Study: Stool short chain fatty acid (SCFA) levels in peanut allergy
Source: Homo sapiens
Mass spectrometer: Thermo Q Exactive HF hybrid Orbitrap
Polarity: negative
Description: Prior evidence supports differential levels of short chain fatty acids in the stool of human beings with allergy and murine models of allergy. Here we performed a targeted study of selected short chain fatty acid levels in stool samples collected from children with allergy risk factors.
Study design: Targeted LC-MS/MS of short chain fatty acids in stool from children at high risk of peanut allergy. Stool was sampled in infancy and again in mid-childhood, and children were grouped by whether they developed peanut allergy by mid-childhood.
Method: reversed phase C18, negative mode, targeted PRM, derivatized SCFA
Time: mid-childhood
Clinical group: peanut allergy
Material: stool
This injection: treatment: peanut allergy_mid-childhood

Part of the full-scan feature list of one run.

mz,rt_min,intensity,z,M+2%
342.0868,7.22,9.1e3,-,-
322.8934,7.22,4.2e3,-,-
287.9129,7.22,4.1e3,-,-
354.8964,7.22,4.1e3,-,-
295.8820,7.23,4.4e3,-,-
389.8919,7.23,4.1e3,-,-
215.8682,7.24,1.5e4,-,-
234.9118,7.24,1.2e4,-,-
235.9908,7.24,8.6e3,-,-
174.9968,7.24,6.5e3,-,-
191.9303,7.24,4.6e3,-,-
359.8530,7.24,4.1e3,-,-
415.0877,7.25,1.3e4,-,-
248.9000,7.25,7.6e3,-,-
157.8716,7.25,7.5e3,-,-
298.1567,7.25,4.4e3,-,-
320.8866,7.25,4.0e3,-,-
228.9635,7.25,9.6e3,-,-
193.0502,7.25,5.9e3,-,-
184.8892,7.25,5.4e3,-,-
324.8825,7.25,4.7e3,-,-
301.0946,7.25,4.6e3,-,-
284.9250,7.25,4.4e3,-,-
317.0894,7.26,2.1e4,-,-
324.8591,7.26,5.4e3,-,-
218.9342,7.26,4.8e3,-,-
207.8778,7.26,4.7e3,-,-
431.0825,7.26,4.3e3,-,-
154.9730,7.26,2.0e4,-,-
157.8715,7.26,7.6e3,-,-
150.9460,7.26,5.3e3,-,-
264.9096,7.26,4.1e3,-,-
391.0879,7.26,4.0e3,-,-
294.9856,7.26,3.9e3,-,-
267.8872,7.27,5.2e3,-,-
248.8912,7.27,5.1e3,-,-
209.1854,7.27,4.3e3,-,-
377.8675,7.27,4.0e3,-,-
410.1378,7.27,4.2e3,-,-
296.1446,7.28,6.5e3,-,-
169.0499,7.28,4.1e3,-,-
293.1259,7.29,8.2e3,-,-
235.9905,7.29,7.8e3,-,-
174.9965,7.29,6.4e3,-,-
295.0801,7.29,5.8e3,-,-
181.0158,7.29,4.9e3,-,-
407.1190,7.29,4.9e3,-,-
249.0305,7.29,4.6e3,-,-
257.8193,7.29,3.9e3,-,-
285.9270,7.29,3.8e3,-,-
265.8512,7.30,7.7e3,-,-
382.0873,7.30,7.6e3,-,-
214.1446,7.30,6.1e3,-,-
375.8443,7.30,4.6e3,-,-
191.9299,7.30,4.2e3,-,-
182.0644,7.31,9.1e3,-,-
343.1224,7.31,9.1e3,-,-
179.0344,7.31,4.0e3,-,-
299.0961,7.31,9.9e3,-,-
443.0938,7.31,5.9e3,-,-
207.0508,7.31,4.6e3,-,-
433.8371,7.32,5.2e3,-,-
296.0582,7.32,4.6e3,-,-
204.9366,7.32,3.8e3,-,-
237.9076,7.33,4.0e3,-,-
310.1573,7.33,2.2e4,-,-
266.0786,7.33,1.0e4,-,-
201.9320,7.33,8.1e3,-,-
293.8852,7.33,1.2e4,-,-
293.0394,7.33,5.4e3,-,-
424.1506,7.33,5.3e3,-,-
234.0521,7.33,4.3e3,-,-
387.1151,7.33,3.9e3,-,-
329.1433,7.34,1.8e4,-,-
248.0314,7.34,1.3e4,-,-
399.9203,7.34,1.1e4,-,-
179.0457,7.34,9.6e3,-,-
235.9907,7.34,9.0e3,-,-
174.9964,7.34,7.1e3,-,-
181.0156,7.34,5.7e3,-,-
294.1100,7.34,4.3e3,-,-
354.8967,7.34,4.2e3,-,-
261.0419,7.34,8.1e3,-,-
216.9187,7.34,4.2e3,-,-
334.8810,7.34,3.9e3,-,-
323.0402,7.35,1.8e4,-,-
342.8252,7.35,4.1e3,-,-
300.0741,7.36,2.3e4,-,-
246.0286,7.36,1.0e4,-,-
203.1477,7.36,7.6e3,-,-
307.0473,7.36,5.0e3,-,-
342.9478,7.36,4.3e3,-,-
363.8763,7.36,4.0e3,-,-
318.9525,7.36,3.9e3,-,-
414.0673,7.37,9.1e3,-,-
308.0541,7.37,5.8e3,-,-
267.0465,7.37,5.5e3,-,-
198.9661,7.37,5.2e3,-,-
159.8861,7.37,4.3e3,-,-
456.1914,7.37,5.0e3,-,-
264.9095,7.37,4.5e3,-,-
365.8895,7.38,6.2e3,-,-
351.9011,7.38,5.4e3,-,-
364.0404,7.38,5.0e3,-,-
305.1257,7.38,4.5e3,-,-
316.8877,7.39,4.1e3,-,-
443.0939,7.39,8.9e3,-,-
298.9434,7.39,4.0e3,-,-
332.1214,7.40,2.5e4,-,-
361.8727,7.40,1.6e4,-,-
226.9006,7.40,4.0e3,-,-
332.9324,7.40,3.9e3,-,-
359.1405,7.40,2.6e4,1,-
377.8443,7.40,3.9e3,-,-
364.1324,7.41,2.0e4,-,-
393.0357,7.41,1.2e4,-,-
334.1186,7.41,1.0e4,-,-
395.0332,7.41,9.4e3,-,-
279.0738,7.41,4.4e3,-,-
245.1395,7.41,4.2e3,-,-
313.1086,7.41,4.1e3,-,-
191.9309,7.41,4.1e3,-,-
382.0873,7.42,9.6e3,-,-
235.9909,7.42,8.8e3,-,-
233.0680,7.42,7.6e3,-,-
268.0943,7.42,7.0e3,-,-
174.9968,7.42,6.9e3,-,-
181.0157,7.42,5.1e3,-,-
207.9842,7.42,4.2e3,-,-
327.8596,7.42,4.1e3,-,-
196.9465,7.42,1.4e4,-,-
157.8717,7.42,8.2e3,-,-
347.0613,7.42,6.7e3,-,-
156.9150,7.42,4.5e3,-,-
257.8194,7.42,4.0e3,-,-
427.1015,7.42,3.9e3,-,-
340.0224,7.43,8.6e3,-,-
364.8783,7.43,4.5e3,-,-
261.8926,7.43,4.7e3,-,-
173.1177,7.43,4.0e3,-,-
293.1259,7.44,2.5e4,1,-
378.0559,7.44,1.0e4,-,-
166.9426,7.44,4.4e3,-,-
264.0629,7.44,4.0e3,-,-
407.1189,7.44,1.5e4,-,-
342.9479,7.45,4.0e3,-,-
215.0923,7.45,3.9e3,-,-
209.8335,7.46,4.5e3,-,-
224.9130,7.46,3.9e3,-,-
354.8961,7.46,3.9e3,-,-
219.9310,7.46,4.5e3,-,-
226.1105,7.46,4.4e3,-,-
387.1151,7.46,4.2e3,-,-
224.0676,7.47,6.8e3,-,-
395.9618,7.47,4.4e3,-,-
191.9311,7.47,4.2e3,-,-
274.9605,7.47,4.1e3,-,-
321.1922,7.47,2.2e4,-,-
196.9465,7.47,1.4e4,-,-
338.0611,7.47,9.0e3,-,-
255.9220,7.47,6.4e3,-,-
393.8499,7.47,4.0e3,-,-
244.8882,7.47,4.0e3,-,-
178.0252,7.48,2.5e4,-,-
166.0138,7.48,1.7e4,-,-
439.0910,7.48,1.6e4,-,-
436.8776,7.48,6.8e3,-,-
299.0267,7.48,6.0e3,-,-
324.0452,7.48,5.3e3,-,-
181.0160,7.48,5.2e3,-,-
328.1169,7.48,4.2e3,-,-
325.0980,7.48,1.8e4,-,-
234.9342,7.48,4.7e3,-,-
235.9906,7.49,8.8e3,-,-
429.8600,7.49,7.8e3,-,-
174.9966,7.49,6.8e3,-,-
249.0305,7.49,5.0e3,-,-
159.8860,7.49,4.1e3,-,-
351.1315,7.49,5.1e3,-,-
356.8882,7.49,4.5e3,-,-
389.1801,7.49,4.1e3,-,-
377.8675,7.49,4.3e3,-,-
363.0431,7.49,3.9e3,-,-
312.1724,7.51,4.4e3,-,-
316.8876,7.51,4.0e3,-,-
259.1190,7.52,5.1e3,-,-
169.0863,7.53,4.3e3,-,-
322.1956,7.53,4.2e3,-,-
319.1666,7.54,1.4e4,-,-
378.1676,7.54,1.3e4,-,-
191.9301,7.54,4.8e3,-,-
249.0304,7.54,4.3e3,-,-
235.9905,7.54,7.9e3,-,-
286.0836,7.55,1.3e4,-,-
422.2304,7.55,1.1e4,-,-
294.0736,7.55,9.2e3,-,-
344.0174,7.55,4.9e3,-,-
157.8716,7.56,7.4e3,-,-
348.9909,7.56,4.6e3,-,-
182.8995,7.56,9.3e3,-,-
159.8860,7.56,4.5e3,-,-
259.0138,7.56,4.0e3,-,-
418.2144,7.57,4.1e3,-,-
203.1477,7.57,1.1e4,-,-
273.9187,7.57,9.6e3,-,-
173.1177,7.57,4.5e3,-,-
301.9346,7.57,4.3e3,-,-
377.8443,7.57,4.1e3,-,-
190.9468,7.58,4.4e3,-,-
208.0360,7.59,9.1e3,-,-
433.8371,7.59,4.3e3,-,-
228.9940,7.59,1.2e4,-,-
235.9904,7.59,8.9e3,-,-
179.0344,7.59,7.4e3,-,-
249.0303,7.59,4.8e3,-,-
478.1814,7.59,4.6e3,-,-
267.8872,7.59,4.4e3,-,-
364.1884,7.60,2.2e4,1,-
174.9961,7.60,7.0e3,-,-
298.8876,7.60,5.5e3,-,-
181.0153,7.60,5.2e3,-,-
180.9306,7.60,4.6e3,-,-
378.1676,7.60,1.3e4,-,-
376.1680,7.60,6.7e3,-,-
269.0974,7.61,9.8e3,-,-
326.1553,7.61,4.9e3,-,-
439.1013,7.61,4.8e3,-,-
182.9880,7.62,1.4e4,-,-
216.9370,7.62,8.7e3,-,-
371.1365,7.62,7.4e3,-,-
286.9701,7.62,4.0e3,-,-
261.8927,7.62,3.9e3,-,-
198.9661,7.62,5.1e3,-,-
171.8314,7.62,4.7e3,-,-
241.9137,7.62,4.6e3,-,-
169.8329,7.63,8.9e3,-,-
327.8596,7.63,4.1e3,-,-
357.1747,7.63,4.0e3,-,-
252.0126,7.63,2.7e4,1,-
255.0664,7.63,4.2e3,-,-
290.8989,7.64,4.7e3,-,-
161.8933,7.64,4.6e3,-,-
240.0449,7.64,1.0e4,-,-
296.9818,7.64,7.9e3,-,-
356.8882,7.64,4.2e3,-,-
237.9076,7.64,4.0e3,-,-
257.9191,7.65,9.3e3,-,-
171.1020,7.65,8.3e3,-,-
181.0157,7.65,5.2e3,-,-
163.0393,7.65,3.9e3,-,-
235.9904,7.66,8.6e3,-,-
174.9965,7.66,6.5e3,-,-
334.8809,7.66,3.9e3,-,-
172.9365,7.66,3.9e3,-,-
167.8360,7.67,1.1e4,-,-
208.9606,7.68,4.1e3,-,-
207.8365,7.69,1.1e4,-,-
235.8617,7.69,9.1e3,-,-
196.9465,7.69,1.5e4,-,-
191.9309,7.69,3.8e3,-,-
309.8567,7.70,7.7e3,-,-
183.9126,7.70,4.7e3,-,-
261.9199,7.71,4.7e3,-,-
244.8882,7.71,4.1e3,-,-
364.1884,7.71,9.1e3,-,-
469.9134,7.71,5.7e3,-,-
168.0296,7.71,4.2e3,-,-
189.1127,7.72,4.5e3,-,-
222.0519,7.74,9.3e3,-,-
235.9904,7.74,8.8e3,-,-
174.9964,7.74,6.7e3,-,-
336.0454,7.74,6.4e3,-,-
231.8713,7.74,3.9e3,-,-
287.0448,7.75,1.6e4,-,-
241.0389,7.75,1.0e4,-,-
223.0282,7.75,8.0e3,-,-
249.0303,7.75,4.8e3,-,-
462.8797,7.75,4.1e3,-,-
198.1132,7.75,3.9e3,-,-
420.2147,7.75,1.3e4,-,-
365.8895,7.75,5.3e3,-,-
355.0324,7.75,4.5e3,-,-
295.8820,7.76,4.3e3,-,-
169.0499,7.76,4.2e3,-,-
257.1397,7.76,5.6e3,-,-
314.8511,7.76,4.4e3,-,-
300.0629,7.76,4.1e3,-,-
334.0661,7.77,2.2e4,1,-
273.1348,7.77,4.8e3,-,-
182.8961,7.77,4.4e3,-,-
289.0933,7.77,4.1e3,-,-
191.1073,7.78,4.5e3,-,-
184.8951,7.78,4.4e3,-,-
205.8394,7.79,1.2e4,-,-
387.1151,7.79,4.1e3,-,-
376.9041,7.79,6.7e3,-,-
157.8714,7.79,6.5e3,-,-
176.8835,7.79,5.9e3,-,-
411.8552,7.79,5.3e3,-,-
369.8614,7.79,5.0e3,-,-
345.8646,7.79,4.2e3,-,-
242.8748,7.80,4.0e3,-,-
243.1238,7.80,3.9e3,-,-
265.9259,7.81,2.2e4,-,-
329.8388,7.82,7.8e3,-,-
248.8908,7.82,4.9e3,-,-
298.9439,7.82,4.6e3,-,-
172.9365,7.82,4.3e3,-,-
388.8791,7.82,4.0e3,-,-
168.9803,7.82,3.9e3,-,-
280.8986,7.82,8.9e3,-,-
189.9207,7.82,7.7e3,-,-
304.9179,7.82,6.8e3,-,-
157.0862,7.82,3.8e3,-,-
398.0644,7.83,1.5e4,-,-
213.9108,7.83,5.2e3,-,-
193.9263,7.83,5.1e3,-,-
462.8797,7.83,4.4e3,-,-
370.1699,7.83,7.1e3,-,-
231.8713,7.83,3.9e3,-,-
301.1761,7.84,1.3e4,-,-
157.8716,7.84,6.7e3,-,-
268.9073,7.84,4.5e3,-,-
258.0386,7.84,4.1e3,-,-
235.9902,7.84,9.3e3,-,-
365.1780,7.84,7.6e3,-,-
338.1592,7.84,7.4e3,-,-
174.9964,7.84,6.6e3,-,-
415.1693,7.84,5.5e3,-,-
181.0157,7.84,5.4e3,-,-
489.8715,7.84,4.2e3,-,-
429.1723,7.85,9.0e3,-,-
329.1069,7.85,4.7e3,-,-
366.0922,7.85,1.6e4,-,-
157.8716,7.85,6.3e3,-,-
163.8967,7.86,6.6e3,-,-
159.8860,7.86,4.3e3,-,-
242.8748,7.86,3.9e3,-,-
321.1207,7.87,4.9e3,-,-
257.8194,7.87,4.2e3,-,-
229.1445,7.87,5.0e3,-,-
160.9347,7.88,6.1e3,-,-
157.8715,7.88,5.9e3,-,-
308.1447,7.89,1.9e4,1,-
327.1276,7.89,1.1e4,-,-
368.8900,7.89,1.2e4,-,-
313.0986,7.90,9.3e3,-,-
257.9088,7.90,9.1e3,-,-
185.9156,7.90,8.8e3,-,-
325.8625,7.90,8.4e3,-,-
286.0796,7.90,7.1e3,-,-
305.1258,7.90,6.5e3,-,-
332.9324,7.90,4.0e3,-,-
394.0871,7.90,1.1e4,-,-
171.8313,7.90,4.1e3,-,-
163.0393,7.90,4.0e3,-,-
387.0564,7.90,1.1e4,-,-
279.0738,7.90,8.7e3,-,-
273.0634,7.91,2.8e4,1,-
456.1897,7.91,4.8e3,-,-
386.8628,7.91,4.0e3,-,-
247.0838,7.92,2.3e4,-,-
293.0896,7.92,1.9e4,-,-
361.0771,7.93,2.3e4,-,-
157.8712,7.93,6.1e3,-,-
213.1130,7.93,4.5e3,-,-
235.9902,7.93,8.9e3,-,-
174.9965,7.93,7.0e3,-,-
181.0156,7.93,4.9e3,-,-
350.8587,7.94,5.7e3,-,-
338.0094,7.94,4.6e3,-,-
219.9311,7.94,3.9e3,-,-
202.1162,7.94,7.1e3,-,-
225.9155,7.94,6.1e3,-,-
357.1747,7.94,5.9e3,-,-
354.8962,7.94,4.8e3,-,-
321.0666,7.95,1.7e4,-,-
242.0338,7.95,7.8e3,-,-
314.8743,7.95,5.5e3,-,-
391.8973,7.95,3.9e3,-,-
223.0915,7.95,1.3e4,-,-
175.9927,7.95,8.8e3,-,-
266.9480,7.95,5.0e3,-,-
254.0168,7.95,4.5e3,-,-
261.8926,7.95,4.3e3,-,-
173.9957,7.96,2.7e4,-,-
196.9465,7.96,1.6e4,-,-
250.8876,7.96,8.7e3,-,-
321.9119,7.96,4.3e3,-,-
184.0245,7.96,2.1e4,-,-
206.0068,7.96,2.0e4,-,-
328.9479,7.96,9.3e3,-,-
318.8752,7.96,6.0e3,-,-
369.8614,7.96,4.2e3,-,-
286.0836,7.97,4.6e3,-,-
345.8646,7.97,4.5e3,-,-
261.8512,7.97,1.7e4,-,-
223.0950,7.97,9.6e3,-,-
356.0272,7.97,5.5e3,-,-
299.0961,7.97,4.6e3,-,-
